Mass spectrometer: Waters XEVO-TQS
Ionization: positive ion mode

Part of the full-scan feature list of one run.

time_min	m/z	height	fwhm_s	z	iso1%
3.37	332.131	2.2e7	165	-	-
3.37	325.601	8.4e6	38	-	-
3.37	367.788	8.1e6	111	-	-
3.37	227.014	7.9e6	95	-	-
3.43	59.274	1.0e7	168	-	-
3.43	304.156	1.0e7	73	-	-
3.43	367.852	9.7e6	187	-	-
3.43	303.964	9.6e6	70	-	-
3.43	123.811	9.1e6	104	-	-
3.43	119.714	9.0e6	136	-	-
3.43	225.925	7.4e6	35	-	-
3.48	138.792	9.5e6	158	-	-
3.48	368.108	9.0e6	104	-	-
3.48	304.348	8.1e6	41	-	-
3.48	159.920	7.9e6	16	-	-
3.48	200.061	7.8e6	44	-	-
3.48	347.559	7.6e6	38	-	-
3.53	347.687	7.5e6	76	-	-
3.59	223.301	9.5e6	183	-	-
3.59	222.532	8.9e6	92	-	-
3.59	201.982	8.0e6	51	-	-
3.59	199.869	7.9e6	25	-	-
3.64	58.890	1.1e7	171	-	-
3.64	104.988	7.6e6	158	-	-
3.69	225.221	9.1e6	149	-	-
3.69	199.933	7.8e6	41	-	-
3.69	207.552	7.5e6	66	-	-
3.80	167.410	8.5e6	66	-	-
3.80	138.728	8.4e6	92	-	-
3.80	345.574	7.4e6	38	-	-
3.85	226.950	7.7e6	136	-	-
3.85	202.174	7.6e6	38	-	-
3.85	209.984	7.5e6	32	-	-
3.90	185.336	8.7e6	108	-	-
3.90	165.298	7.9e6	38	-	-
4.01	105.052	9.1e6	123	-	-
4.01	120.226	8.0e6	130	-	-
4.06	59.210	1.1e7	171	-	-
4.11	227.078	7.6e6	120	-	-
4.17	200.189	9.3e6	85	-	-
